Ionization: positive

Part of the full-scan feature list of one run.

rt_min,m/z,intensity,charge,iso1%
6.69,149.931,8.3e1,-,-
6.69,156.990,3.3e1,-,-
6.70,126.966,3.4e1,-,-
6.70,141.984,3.1e1,-,-
6.71,130.966,3.4e1,-,-
6.72,186.978,7.2e1,-,-
6.73,106.905,2.7e1,-,-
6.74,128.952,3.7e1,-,-
6.76,137.963,7.0e1,-,-
6.76,111.518,4.1e1,-,-
6.78,141.986,3.0e1,-,-
6.78,119.958,3.0e1,-,-
6.78,174.952,2.4e1,-,-
6.78,185.920,2.4e1,-,-
6.79,147.932,8.5e1,-,-
6.79,141.956,7.1e1,-,-
6.81,297.075,2.8e1,-,-
6.81,128.947,2.7e1,-,-
6.82,124.959,2.8e1,-,-
6.83,187.923,4.1e1,2,30
6.86,209.117,3.3e1,-,-
6.86,135.079,2.5e1,-,-
6.87,102.091,2.7e1,-,-
6.87,128.953,3.8e1,-,-
6.88,142.985,4.9e1,-,-
6.88,119.085,3.0e1,-,-
6.88,185.925,2.4e1,-,-
6.89,141.957,6.6e1,-,-
6.91,153.957,2.7e1,-,-
6.93,187.922,3.1e1,-,-
6.93,281.049,2.7e1,-,-
6.93,124.961,2.6e1,-,-
6.95,119.956,3.2e1,-,-
6.96,156.986,3.3e1,-,-
6.97,178.989,6.0e1,-,-
6.98,186.971,8.2e1,-,-
6.99,141.959,7.8e1,-,-
6.99,142.990,3.8e1,-,-
6.99,126.965,2.6e1,-,-
7.00,133.974,5.0e1,-,-
7.02,101.067,2.3e1,-,-
7.03,135.970,3.1e1,-,-
7.05,297.078,3.6e1,-,-
7.07,145.953,9.6e1,-,-
7.07,156.986,2.5e1,-,-
7.07,174.959,2.3e1,-,-
7.08,111.517,3.1e1,-,-
7.09,177.052,5.2e1,-,-
7.09,100.957,3.7e1,-,-
7.09,108.906,2.3e1,-,-
7.09,140.994,7.2e1,-,-
7.09,116.965,3.1e1,-,-
7.10,140.992,9.1e1,-,-
7.11,178.988,5.5e1,-,-
7.13,149.022,4.6e1,-,-
7.14,186.978,6.8e1,-,-
7.15,128.950,3.7e1,-,-
7.17,581.212,3.3e1,-,-
7.17,187.924,3.0e1,-,-
7.17,141.987,2.8e1,-,-
7.17,130.966,2.8e1,-,-
7.18,600.291,9.3e1,1,35
7.21,177.054,4.8e1,-,-
7.22,135.079,4.1e1,-,-
7.22,128.951,3.1e1,-,-
7.23,209.110,4.8e1,-,-
7.24,141.955,5.7e1,-,-
7.25,126.964,2.8e1,-,-
7.25,174.954,2.7e1,-,-
7.25,422.166,2.6e1,-,-
7.27,297.080,3.3e1,-,-
7.29,323.119,3.3e1,-,-
7.30,400.147,3.4e1,1,30
7.31,226.177,9.6e1,-,-
7.31,119.958,3.0e1,-,-
7.32,186.979,7.4e1,-,-
7.33,177.054,4.5e1,-,-
7.34,135.926,2.4e1,-,-
7.35,140.990,8.4e1,-,-
7.35,141.983,4.5e1,-,-
7.35,281.047,2.5e1,-,-
7.36,126.966,2.6e1,-,-
7.36,114.958,4.9e1,-,-
7.36,100.958,4.0e1,-,-
7.37,174.959,2.3e1,-,-
7.38,141.955,6.1e1,-,-
7.40,177.053,5.3e1,-,-
7.40,101.068,2.4e1,-,-
7.41,158.960,8.5e1,-,-
7.41,116.964,2.7e1,-,-
7.41,297.074,2.6e1,-,-
7.42,182.960,6.5e1,-,-
7.42,141.957,6.4e1,-,-
7.43,102.092,2.6e1,-,-
7.46,140.994,7.8e1,-,-
7.46,118.958,2.4e1,-,-
7.47,156.991,2.9e1,-,-
7.48,297.075,3.4e1,-,-
7.48,133.929,3.2e1,-,-
7.48,158.001,2.4e1,-,-
7.49,176.960,2.3e1,-,-
7.50,153.959,2.5e1,-,-
7.52,286.950,4.1e1,-,-
7.53,284.957,5.1e1,-,-
7.53,187.923,3.0e1,-,-
7.53,221.086,2.4e1,-,-
7.53,135.926,2.4e1,-,-
7.54,140.990,8.3e1,-,-
7.54,297.079,3.1e1,-,-
7.56,100.959,4.2e1,-,-
7.57,186.974,6.7e1,-,-
7.57,142.985,4.2e1,-,-
7.57,128.953,2.9e1,-,-
7.58,142.990,4.3e1,-,-
7.58,114.954,3.4e1,-,-
7.60,227.123,7.2e1,-,-
7.60,133.974,5.3e1,-,-
7.60,108.906,2.5e1,-,-
7.61,147.932,9.8e1,-,-
7.61,174.956,2.7e1,-,-
7.61,130.966,2.3e1,-,-
7.62,145.953,9.8e1,-,-
7.63,184.924,2.5e1,-,-
7.64,108.962,2.6e1,-,-
7.64,182.960,6.3e1,-,-
7.64,297.074,3.2e1,-,-
7.67,186.978,7.6e1,-,-
7.67,291.214,3.2e1,-,-
7.67,106.906,2.3e1,-,-
7.68,156.988,2.9e1,-,-
7.69,391.277,2.3e1,-,-
7.70,111.520,4.2e1,-,-
7.70,114.956,4.1e1,-,-
7.70,243.882,3.0e1,-,-
7.72,178.990,4.9e1,-,-
7.74,102.505,3.0e1,-,-
7.75,135.927,2.6e1,-,-
7.75,108.906,2.4e1,-,-
7.76,108.514,3.0e1,-,-
7.76,101.071,2.5e1,-,-
7.76,141.986,2.5e1,-,-
7.77,176.951,2.7e1,-,-
7.78,135.968,3.1e1,-,-
7.78,187.919,2.7e1,-,-
7.79,178.988,5.1e1,-,-
7.79,126.963,2.3e1,-,-
7.81,114.960,3.8e1,-,-
7.81,153.958,2.9e1,-,-
7.82,297.077,3.2e1,-,-
7.82,157.998,2.7e1,-,-
7.84,100.956,2.9e1,-,-
7.85,116.958,2.5e1,-,-
7.86,156.989,2.9e1,-,-
7.87,149.931,8.6e1,-,-
7.87,139.986,7.5e1,-,-
7.87,102.090,2.8e1,-,-
7.87,158.003,2.7e1,-,-
7.87,124.961,2.4e1,-,-
7.87,118.962,2.3e1,-,-
7.88,182.962,5.4e1,-,-
7.89,142.989,4.6e1,-,-
7.89,281.049,2.3e1,-,-
7.90,125.964,7.4e1,-,-
7.90,141.953,4.1e1,-,-
7.90,108.960,2.7e1,-,-
7.91,174.957,2.6e1,-,-
7.94,119.957,3.0e1,-,-
7.96,186.979,6.7e1,-,-
7.97,100.959,3.7e1,-,-
7.97,297.079,3.0e1,-,-
7.99,140.990,9.0e1,-,-
7.99,408.979,2.6e1,-,-
8.01,521.106,4.7e1,-,-
8.01,113.014,2.9e1,-,-
8.02,186.975,7.0e1,-,-
8.02,521.113,4.6e1,-,-
8.02,408.982,3.8e1,-,-
8.02,185.921,2.3e1,-,-
8.02,147.931,9.1e1,-,-
8.02,149.019,5.6e1,-,-
8.02,158.002,2.3e1,-,-
8.06,177.051,5.9e1,-,-
8.06,108.961,3.0e1,-,-
8.07,141.955,4.9e1,-,-
8.07,185.924,3.0e1,-,-
8.08,153.958,2.8e1,-,-
8.08,102.092,2.5e1,-,-
8.08,124.958,2.4e1,-,-
8.08,157.997,2.6e1,-,-
8.08,408.986,2.4e1,-,-
8.10,149.022,4.4e1,-,-
8.10,195.990,2.3e1,-,-
8.12,102.127,2.3e1,-,-
8.13,141.982,3.2e1,-,-
8.13,174.954,2.3e1,-,-
8.13,313.895,2.3e1,-,-
8.13,119.954,2.3e1,-,-
8.15,349.232,4.5e1,1,27
8.15,101.069,2.6e1,-,-
8.16,124.960,2.4e1,-,-
